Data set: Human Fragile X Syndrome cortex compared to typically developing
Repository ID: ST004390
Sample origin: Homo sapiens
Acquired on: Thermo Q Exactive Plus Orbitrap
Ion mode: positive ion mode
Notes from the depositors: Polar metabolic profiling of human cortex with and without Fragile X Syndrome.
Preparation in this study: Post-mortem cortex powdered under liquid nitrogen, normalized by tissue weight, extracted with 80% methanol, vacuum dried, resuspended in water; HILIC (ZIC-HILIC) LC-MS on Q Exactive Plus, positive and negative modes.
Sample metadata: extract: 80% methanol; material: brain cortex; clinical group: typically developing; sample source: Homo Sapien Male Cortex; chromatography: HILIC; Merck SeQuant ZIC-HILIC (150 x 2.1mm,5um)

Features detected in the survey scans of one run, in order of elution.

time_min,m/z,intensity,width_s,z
4.52,91.029,1.1e5,165,-
4.52,152.057,6.6e4,13,-
4.54,333.176,5.4e5,22,1
4.54,92.037,5.2e5,271,-
4.54,85.077,1.8e5,9,-
4.54,311.179,7.8e4,19,-
4.57,218.139,8.0e5,35,1
4.57,688.155,1.4e5,10,-
4.57,198.128,9.3e4,10,-
4.59,114.058,7.5e5,6,-
4.59,114.075,5.8e5,9,-
4.59,223.125,6.2e4,39,-
4.59,95.086,5.7e4,14,-
4.61,114.055,5.5e5,9,-
4.61,114.056,4.9e5,10,-
4.61,114.105,3.8e5,17,-
4.61,116.073,2.8e5,22,-
4.61,366.151,1.5e5,17,-
4.61,264.081,1.0e5,42,-
4.61,180.129,9.4e4,56,-
4.61,326.157,8.5e4,10,-
4.64,291.044,5.2e5,14,-
4.64,86.072,5.0e5,23,-
4.64,217.014,4.9e5,12,-
4.64,389.726,1.7e5,34,-
4.66,114.107,3.8e5,20,-
4.66,152.022,3.1e5,23,-
4.66,183.186,2.6e5,16,-
4.66,249.107,2.4e5,13,-
4.66,158.083,1.7e5,13,-
4.66,131.064,1.6e5,14,-
4.66,352.182,1.4e5,29,-
4.66,213.138,1.3e5,23,-
4.69,228.122,3.4e5,20,-
4.71,157.170,2.6e5,42,-
4.71,159.075,1.2e5,13,-
4.73,122.097,1.5e5,30,-
4.73,411.172,1.5e5,7,-
4.73,226.024,8.6e4,17,-
4.73,111.044,8.4e4,9,-
4.73,108.081,7.0e4,10,-
4.76,114.072,7.5e5,24,-
4.76,114.080,6.2e5,10,-
4.76,120.076,3.7e5,9,-
4.76,105.070,1.1e5,20,-
4.76,99.043,1.0e5,13,-
4.76,339.140,9.8e4,14,-
4.76,108.053,7.9e4,13,-
4.78,119.086,5.6e5,35,-
4.78,325.154,5.0e5,26,-
4.78,74.072,3.8e5,7,-
4.78,171.076,2.5e5,42,-
4.78,219.013,1.9e5,20,-
4.78,230.158,1.7e5,20,-
4.78,117.102,1.5e5,10,-
4.78,226.082,1.3e5,23,-
4.78,192.086,1.2e5,23,-
4.78,117.074,9.5e4,13,-
4.78,240.142,9.3e4,19,-
4.78,373.321,7.8e4,13,-
4.78,193.095,7.4e4,16,-
4.81,141.066,7.8e5,13,-
4.81,416.212,6.0e5,20,1
4.81,120.076,6.0e5,6,-
4.81,159.027,6.0e5,4,-
4.81,166.079,5.6e5,14,-
4.81,114.091,3.9e5,14,-
4.81,231.170,1.2e5,33,-
4.81,189.123,1.1e5,14,-
4.81,308.091,1.1e5,22,-
4.81,79.055,1.0e5,11,-
4.81,188.129,5.6e4,10,-
4.83,250.051,5.7e5,17,-
4.83,121.078,3.0e5,17,-
4.83,167.083,2.7e5,16,-
4.83,277.129,2.1e5,16,-
4.83,142.097,2.1e5,10,-
4.83,120.094,1.2e5,9,-
4.83,278.122,1.0e5,10,-
4.83,252.049,9.3e4,9,-
4.83,128.107,7.9e4,11,-
4.85,210.050,3.7e5,23,-
4.85,298.114,3.2e5,22,-
4.85,102.047,2.0e5,14,-
4.85,144.081,2.0e5,13,-
4.85,119.073,1.9e5,14,-
4.85,267.058,1.3e5,13,-
4.85,148.076,1.0e5,10,-
4.85,536.394,8.4e4,13,-
4.85,298.107,7.9e4,6,-
4.85,219.174,6.3e4,11,-
4.88,107.049,6.0e5,17,-
4.88,93.070,2.7e5,14,-
4.88,190.086,2.2e5,17,-
4.88,246.145,2.0e5,36,-
4.88,454.119,1.4e5,13,-
4.88,210.079,1.3e5,27,-
4.88,77.039,1.2e5,19,-
4.88,192.102,1.1e5,24,-
4.88,269.074,6.3e4,10,-
